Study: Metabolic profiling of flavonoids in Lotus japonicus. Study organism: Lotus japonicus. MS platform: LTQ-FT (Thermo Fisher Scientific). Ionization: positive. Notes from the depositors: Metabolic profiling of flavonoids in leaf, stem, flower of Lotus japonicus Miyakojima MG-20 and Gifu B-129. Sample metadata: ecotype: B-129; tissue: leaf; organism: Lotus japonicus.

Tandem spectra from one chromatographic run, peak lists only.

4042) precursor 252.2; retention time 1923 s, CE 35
114.9   2; 117.2   2; 173.1   2; 174.1   2; 175.1   4
195.1   2; 207.1   100; 208.1   8; 210.9   8; 212.0   1
233.1   2; 235.1   2

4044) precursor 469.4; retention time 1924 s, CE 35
235.3   66; 289.0   31; 307.1   40; 308.1   16; 394.8   44
396.1   27; 424.1   19; 426.9   19; 433.0   24; 449.2   23
450.1   29; 451.0   71; 452.1   100; 453.1   27

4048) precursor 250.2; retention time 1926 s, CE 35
101.0   5; 115.0   31; 116.1   2; 117.1   11; 118.1   1
133.0   1; 159.2   1; 173.0   100; 174.0   9; 175.0   7
191.0   1; 231.0   5

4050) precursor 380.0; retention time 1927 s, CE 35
310.0   13; 311.0   42; 311.9   100; 312.9   12

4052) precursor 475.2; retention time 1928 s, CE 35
153.1   4; 173.2   14; 191.1   32; 209.1   91; 227.0   100
374.1   4; 375.2   12; 413.1   11; 428.3   4; 429.2   5
439.1   19; 455.9   5; 456.9   29; 459.2   20

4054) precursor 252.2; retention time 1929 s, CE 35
115.0   1; 173.1   2; 174.0   2; 175.0   5; 195.1   3
196.9   1; 207.0   100; 208.0   12; 211.0   7; 212.1   2
228.9   2; 230.3   2; 235.2   2; 236.2   2

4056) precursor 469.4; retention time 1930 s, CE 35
235.2   43; 289.3   18; 306.3   20; 307.2   40; 394.6   100
395.3   61; 425.0   20; 427.1   20; 448.3   52; 449.1   36
450.2   23; 451.1   36; 452.1   68; 453.1   21

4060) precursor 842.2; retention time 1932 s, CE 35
287.1   100; 288.2   2; 409.9   22; 433.0   97; 433.9   2
595.0   6; 711.0   2; 712.1   3; 768.3   2; 795.7   2
820.2   2; 823.4   3; 824.4   2; 832.9   2

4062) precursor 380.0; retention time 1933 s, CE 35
310.0   20; 311.0   43; 311.9   100; 312.9   13; 363.1   2

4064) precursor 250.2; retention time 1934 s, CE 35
101.0   5; 115.0   29; 116.3   3; 117.1   11; 133.1   1
173.0   100; 174.0   11; 175.0   8; 231.0   5; 232.0   1

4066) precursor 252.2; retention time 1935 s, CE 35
151.2   1; 173.0   2; 174.0   2; 175.1   6; 195.1   2
197.2   2; 207.1   100; 208.2   9; 211.1   7; 231.4   2
232.1   2; 233.1   1; 235.1   1; 236.0   2

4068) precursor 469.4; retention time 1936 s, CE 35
235.3   21; 271.3   9; 307.1   35; 394.5   100; 395.2   54
396.4   14; 447.5   13; 448.3   32; 449.0   40; 450.1   14
451.1   20; 452.1   25; 453.1   9; 459.2   9

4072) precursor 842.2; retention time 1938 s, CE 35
287.1   91; 287.8   1; 409.4   3; 410.0   23; 433.0   100
434.0   1; 594.9   7; 696.0   2; 712.7   1; 767.7   2
768.9   1; 794.9   2; 810.2   2; 822.4   2

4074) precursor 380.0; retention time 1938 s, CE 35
309.9   22; 310.9   43; 311.9   100; 312.9   14; 363.1   1

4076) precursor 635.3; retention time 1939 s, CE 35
193.1   51; 211.1   100; 212.0   12; 231.0   34; 265.0   15
273.1   16; 303.1   12; 389.0   55; 406.5   20; 407.1   27
424.7   17; 459.0   27; 518.0   11; 617.0   23

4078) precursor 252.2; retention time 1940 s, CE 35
173.1   2; 174.1   2; 175.1   6; 195.1   3; 197.2   1
207.1   100; 208.1   10; 211.0   8; 211.9   2; 229.1   2
233.1   1; 235.1   1; 235.9   1

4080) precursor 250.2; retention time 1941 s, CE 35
101.0   6; 115.0   33; 116.0   3; 117.0   10; 118.1   1
133.0   2; 173.1   100; 174.1   9; 175.0   7; 190.9   1
230.9   6

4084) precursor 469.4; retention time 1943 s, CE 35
235.2   5; 307.1   3; 380.1   4; 394.7   100; 395.7   10
396.9   7; 422.5   3; 423.3   6; 424.2   3; 450.1   5
451.1   6; 452.1   6; 453.3   3; 455.2   3

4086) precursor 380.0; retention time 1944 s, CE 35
309.9   24; 311.0   45; 311.9   100; 312.9   15

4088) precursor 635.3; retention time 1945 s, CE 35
193.0   39; 211.1   100; 231.0   23; 248.8   15; 388.9   43
407.0   41; 459.3   28; 517.1   21; 518.0   30; 562.4   25
589.4   27; 616.2   35; 617.3   30; 618.2   30

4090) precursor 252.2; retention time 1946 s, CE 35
117.0   2; 173.1   2; 174.1   2; 175.1   4; 195.1   3
207.0   100; 208.1   9; 211.0   8; 212.0   1; 228.8   2
233.0   1; 234.3   1; 235.2   3; 236.2   1

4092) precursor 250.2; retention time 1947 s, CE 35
101.1   6; 115.0   34; 116.0   2; 117.1   13; 133.1   1
173.0   100; 174.0   11; 175.1   6; 230.9   5

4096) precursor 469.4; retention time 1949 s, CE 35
235.2   4; 307.2   3; 323.2   2; 341.1   2; 380.0   3
394.6   100; 395.3   42; 396.4   7; 397.2   5; 423.1   3
450.2   4; 451.0   6; 452.2   5; 457.3   3

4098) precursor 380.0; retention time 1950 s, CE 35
310.0   19; 311.1   54; 312.0   100; 313.0   13

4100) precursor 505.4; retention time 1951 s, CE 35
271.2   84; 359.1   56; 376.8   12; 403.2   42; 406.9   10
422.2   11; 457.9   15; 459.2   100; 460.3   19; 462.4   12
486.0   30; 487.1   52; 488.2   29; 489.4   10

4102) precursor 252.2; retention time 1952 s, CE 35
115.0   2; 116.1   1; 173.0   2; 174.1   3; 175.1   5
195.1   2; 197.1   2; 207.0   100; 208.0   8; 211.0   9
212.0   2; 229.1   2; 233.1   2; 235.2   2

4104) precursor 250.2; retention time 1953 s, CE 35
97.2   1; 101.0   7; 115.0   34; 116.1   3; 117.0   14
132.9   2; 173.0   100; 174.0   13; 175.0   9; 191.1   1
230.9   5

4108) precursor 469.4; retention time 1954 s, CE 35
235.3   4; 307.1   6; 394.7   100; 395.7   10; 396.7   5
422.9   3; 424.1   2; 427.0   3; 448.1   3; 449.0   3
450.1   4; 451.0   3; 452.0   6; 458.8   4

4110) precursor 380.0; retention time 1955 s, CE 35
310.0   23; 311.0   41; 312.0   100; 313.0   11

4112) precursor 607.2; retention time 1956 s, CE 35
341.2   35; 379.1   46; 395.2   81; 396.5   22; 397.4   48
399.0   23; 448.1   100; 476.1   43; 559.0   63; 562.2   29
571.2   34; 577.3   27; 589.0   61; 590.2   27

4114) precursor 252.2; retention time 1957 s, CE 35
115.1   2; 173.2   2; 174.1   3; 175.0   5; 195.2   3
197.2   2; 207.1   100; 208.2   9; 211.0   8; 212.0   2
228.9   2; 230.9   2; 232.9   3; 235.2   2

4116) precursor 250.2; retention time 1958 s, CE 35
101.0   6; 115.0   33; 116.2   3; 117.1   12; 132.9   1
173.0   100; 174.1   13; 175.0   6; 191.0   1; 230.9   5

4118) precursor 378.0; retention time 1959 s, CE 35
308.0   7; 309.2   24; 310.0   100; 311.0   11

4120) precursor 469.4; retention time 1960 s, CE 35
235.3   15; 307.3   10; 394.6   100; 395.2   47; 396.4   24
412.6   8; 427.0   11; 447.8   11; 448.9   10; 450.0   18
451.0   9; 452.1   19; 458.6   20; 459.4   11

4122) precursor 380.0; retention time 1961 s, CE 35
309.9   16; 311.0   45; 312.0   100; 312.9   11

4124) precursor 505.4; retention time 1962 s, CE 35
271.2   82; 359.2   100; 407.3   20; 422.4   25; 437.9   21
458.4   21; 459.1   99; 460.2   37; 469.1   24; 482.3   20
486.0   48; 487.2   76; 488.2   57; 495.1   24

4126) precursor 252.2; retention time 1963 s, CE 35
117.1   1; 173.1   3; 174.0   3; 175.0   5; 195.2   2
197.2   1; 207.1   100; 208.2   7; 211.1   9; 212.0   2
233.0   2; 235.3   2; 241.3   1

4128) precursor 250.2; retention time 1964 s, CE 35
101.1   6; 114.9   34; 115.9   2; 117.0   12; 133.0   2
135.1   1; 173.0   100; 174.1   9; 175.0   8; 190.9   2
231.0   6; 232.0   1

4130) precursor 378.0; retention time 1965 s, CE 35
308.0   5; 309.2   26; 310.0   100; 311.1   12

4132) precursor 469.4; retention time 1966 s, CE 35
235.2   100; 307.2   54; 394.8   73; 395.9   60; 396.7   40
421.9   58; 422.9   54; 424.2   42; 448.1   75; 448.9   71
450.2   68; 451.0   75; 452.0   90; 458.6   40

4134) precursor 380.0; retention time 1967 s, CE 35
310.0   21; 311.0   43; 312.0   100; 313.0   12

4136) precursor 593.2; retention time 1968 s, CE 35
261.2   10; 279.1   100; 297.0   43; 325.1   7; 425.0   95
429.2   22; 430.2   21; 431.3   9; 442.1   9; 442.7   61
460.8   23; 561.3   9; 574.2   20; 574.9   67

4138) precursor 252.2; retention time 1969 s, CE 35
115.2   2; 117.0   1; 172.9   2; 174.0   3; 175.2   5
195.0   2; 197.1   2; 207.0   100; 208.0   10; 211.1   10
211.9   1; 233.0   1; 234.1   1; 235.1   4

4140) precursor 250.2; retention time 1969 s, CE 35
101.1   6; 115.0   31; 116.3   3; 117.1   10; 133.0   1
159.2   1; 173.0   100; 174.0   10; 175.0   8; 175.9   1
191.0   1; 231.0   5

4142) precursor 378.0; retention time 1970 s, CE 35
308.0   5; 309.3   23; 310.0   100; 311.1   12

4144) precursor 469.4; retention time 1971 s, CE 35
235.3   58; 289.0   43; 307.1   40; 337.1   27; 394.8   52
422.0   32; 422.9   37; 425.1   35; 448.1   81; 449.0   40
450.2   52; 451.1   100; 452.2   50; 459.0   51

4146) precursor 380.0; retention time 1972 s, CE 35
310.0   24; 311.0   42; 312.0   100; 313.1   14

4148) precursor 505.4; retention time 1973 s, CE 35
271.2   100; 359.1   26; 431.6   19; 433.1   15; 441.0   19
447.4   15; 459.2   64; 460.2   15; 461.8   15; 482.9   14
486.1   20; 487.3   48; 488.2   30; 496.8   21

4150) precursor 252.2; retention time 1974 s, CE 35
114.9   1; 173.0   2; 174.0   3; 175.0   6; 195.1   4
197.1   1; 207.1   100; 208.1   8; 210.2   1; 211.1   8
229.1   2; 231.0   1; 233.2   2; 235.3   2

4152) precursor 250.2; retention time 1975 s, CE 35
101.1   4; 115.0   30; 116.5   5; 117.2   9; 133.0   2
135.1   1; 173.0   100; 174.0   9; 175.0   6; 191.1   2
231.0   7

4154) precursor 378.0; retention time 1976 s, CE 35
308.0   4; 309.2   20; 310.0   100; 311.1   13

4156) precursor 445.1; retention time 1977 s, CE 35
145.0   1; 177.1   72; 201.1   2; 245.3   2; 268.9   62
296.0   3; 314.0   6; 335.0   19; 353.0   100; 399.2   3
409.0   3; 426.2   6; 426.9   56; 428.3   2

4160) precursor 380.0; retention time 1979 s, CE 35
310.0   18; 311.0   43; 312.0   100; 312.9   13

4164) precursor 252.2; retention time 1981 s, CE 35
117.1   2; 151.1   2; 173.0   3; 174.5   4; 175.2   5
195.2   3; 197.1   1; 207.0   100; 208.2   7; 211.1   8
212.1   2; 228.9   1; 233.2   2; 235.1   3

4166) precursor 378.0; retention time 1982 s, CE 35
307.9   5; 309.1   20; 310.0   100; 311.0   11

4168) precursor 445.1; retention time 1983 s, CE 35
145.1   2; 177.1   79; 245.4   1; 269.0   72; 296.0   2
314.1   3; 335.1   16; 353.1   100; 354.0   1; 399.2   1
409.2   3; 426.8   65

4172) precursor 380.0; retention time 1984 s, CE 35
310.0   14; 311.0   44; 312.0   100; 313.0   14

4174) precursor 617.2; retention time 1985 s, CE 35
468.7   1; 471.1   100; 472.1   22; 541.5   1; 542.2   4

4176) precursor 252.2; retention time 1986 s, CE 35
115.0   2; 116.0   2; 117.0   2; 134.1   2; 173.0   2
174.0   2; 175.1   5; 176.2   1; 195.2   3; 207.1   100
208.1   7; 211.0   8; 234.1   2; 236.2   1

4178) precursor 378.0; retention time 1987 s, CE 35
307.9   5; 309.0   15; 309.9   100; 310.9   12

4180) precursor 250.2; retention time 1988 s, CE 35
101.1   7; 115.1   32; 116.3   3; 117.1   12; 133.0   2
159.1   1; 173.0   100; 174.0   11; 175.0   7; 191.0   2
230.9   5; 232.1   2

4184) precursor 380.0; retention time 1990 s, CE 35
309.9   26; 310.9   40; 311.9   100; 312.9   12

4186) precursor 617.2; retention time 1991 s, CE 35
471.1   100; 472.1   19; 541.9   2; 597.0   1

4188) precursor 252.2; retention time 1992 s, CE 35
115.0   2; 116.1   2; 134.1   13; 173.0   3; 174.0   3
175.1   6; 195.1   3; 207.0   100; 208.2   11; 211.0   7
212.1   1; 228.7   1; 234.0   13; 235.1   4

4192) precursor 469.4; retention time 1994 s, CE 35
235.3   39; 289.1   32; 306.6   25; 307.3   20; 395.1   40
396.9   21; 422.1   20; 423.1   74; 424.2   18; 425.1   21
450.5   60; 451.2   100; 452.4   51; 459.1   18

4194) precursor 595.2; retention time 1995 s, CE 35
287.2   23; 288.2   1; 433.0   100; 434.0   5; 449.0   20
450.2   1; 577.2   1

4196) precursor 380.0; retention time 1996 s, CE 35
310.0   31; 311.0   43; 312.0   100; 313.0   13

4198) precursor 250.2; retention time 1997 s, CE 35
100.9   6; 115.0   30; 116.1   2; 117.0   11; 133.1   1
135.1   1; 173.0   100; 174.0   10; 174.9   9; 191.1   1
231.0   6

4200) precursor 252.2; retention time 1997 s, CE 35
116.0   3; 134.0   34; 173.0   2; 174.1   2; 175.1   4
195.0   2; 197.2   2; 205.8   2; 207.1   100; 208.1   8
211.1   7; 229.0   1; 234.0   31; 235.1   6

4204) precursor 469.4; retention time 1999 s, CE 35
235.2   27; 289.2   36; 306.2   8; 307.1   29; 394.9   17
395.8   23; 397.1   37; 423.1   25; 425.2   10; 433.1   12
448.1   25; 450.2   22; 451.1   100; 452.1   23

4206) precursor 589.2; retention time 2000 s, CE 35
311.3   28; 323.1   34; 335.2   13; 377.3   9; 505.2   12
523.1   31; 541.1   23; 542.0   19; 543.1   11; 553.1   10
559.0   100; 560.1   14; 571.0   11; 572.4   10

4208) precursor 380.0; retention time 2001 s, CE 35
309.9   21; 310.9   45; 311.9   100; 312.9   13

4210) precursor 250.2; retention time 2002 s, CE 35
100.9   5; 115.0   31; 116.1   2; 117.1   11; 133.1   2
135.0   1; 173.0   100; 174.0   11; 174.9   7; 230.9   5
232.1   1

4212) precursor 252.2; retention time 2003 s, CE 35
104.1   2; 117.1   2; 134.1   15; 173.1   3; 175.0   5
195.1   2; 207.1   100; 208.2   12; 209.9   2; 210.9   7
231.4   2; 233.5   4; 234.1   19; 235.1   5

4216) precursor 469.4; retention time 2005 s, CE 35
235.1   19; 289.2   9; 307.0   20; 394.8   18; 395.8   100
397.0   23; 423.0   12; 425.2   9; 448.0   13; 449.2   9
450.3   24; 451.2   68; 452.2   19; 458.8   10

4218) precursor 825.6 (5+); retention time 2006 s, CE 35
667.1   13; 719.8   12; 772.7   19; 800.5   34; 833.5   22
866.3   38; 866.9   39; 899.3   59; 900.0   51; 932.4   100
933.1   56; 965.6   90; 966.3   20; 999.1   16

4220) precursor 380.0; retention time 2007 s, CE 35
310.0   19; 311.0   41; 311.9   100; 312.9   12

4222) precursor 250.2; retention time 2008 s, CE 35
101.1   5; 115.0   33; 116.1   3; 117.1   12; 118.1   1
132.9   1; 159.0   1; 173.0   100; 174.1   12; 175.1   6
193.1   1; 231.0   6

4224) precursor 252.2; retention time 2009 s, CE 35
104.1   1; 117.0   3; 134.1   5; 173.1   2; 174.3   4
175.2   7; 195.2   2; 197.1   1; 207.0   100; 208.2   9
211.1   7; 233.2   2; 234.1   5; 235.1   3

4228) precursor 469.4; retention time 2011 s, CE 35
235.3   34; 289.2   16; 307.1   21; 395.4   65; 396.3   16
423.0   11; 424.2   14; 426.9   14; 431.6   11; 448.0   14
450.0   21; 451.1   100; 452.2   53; 460.1   12

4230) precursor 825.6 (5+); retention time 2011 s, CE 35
667.0   11; 746.1   9; 772.6   11; 799.1   11; 800.6   11
833.5   17; 866.5   41; 892.1   7; 899.7   56; 900.6   10
932.0   14; 932.7   100; 965.7   66; 998.6   21

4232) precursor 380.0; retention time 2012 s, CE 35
309.9   26; 311.0   42; 311.9   100; 313.0   14

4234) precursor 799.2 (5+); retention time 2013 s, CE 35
667.2   10; 693.5   13; 719.8   11; 746.1   12; 772.5   16
833.4   48; 834.1   14; 866.2   23; 866.8   92; 899.4   100
900.1   41; 932.3   59; 932.9   62; 965.6   34

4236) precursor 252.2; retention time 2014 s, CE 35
116.0   1; 173.0   2; 173.9   2; 175.0   6; 195.1   3
207.0   100; 208.1   6; 211.0   8; 212.0   1; 231.4   1
234.1   2; 235.1   2; 236.1   2

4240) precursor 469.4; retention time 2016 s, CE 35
235.3   12; 304.1   6; 307.1   10; 395.4   14; 396.2   12
412.2   5; 423.2   9; 424.2   7; 425.1   6; 433.1   7
447.6   15; 451.0   100; 452.2   21; 460.3   7

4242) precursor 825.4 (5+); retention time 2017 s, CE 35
746.1   21; 760.2   18; 800.5   30; 833.4   32; 866.4   63
867.1   15; 899.5   99; 900.2   30; 932.3   100; 932.9   57
965.4   73; 966.1   64; 998.4   26; 999.2   17

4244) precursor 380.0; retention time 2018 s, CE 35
309.9   18; 310.9   40; 311.9   100; 313.0   13

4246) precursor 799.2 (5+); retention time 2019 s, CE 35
667.1   14; 693.4   19; 719.8   20; 746.2   19; 759.9   13
833.5   86; 866.2   63; 866.9   82; 892.2   15; 899.2   61
899.9   83; 932.4   100; 933.1   64; 965.8   39

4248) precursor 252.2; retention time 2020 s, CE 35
115.1   1; 117.1   2; 173.0   2; 174.1   3; 175.0   6
195.2   2; 197.2   2; 207.1   100; 208.1   10; 211.1   8
211.9   1; 228.8   1; 233.2   2; 235.1   2

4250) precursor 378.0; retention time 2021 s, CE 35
308.0   5; 309.3   24; 310.0   100; 311.0   13

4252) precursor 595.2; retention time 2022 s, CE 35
287.1   21; 288.2   1; 303.1   11; 433.0   76; 434.0   5
449.0   100; 450.0   2
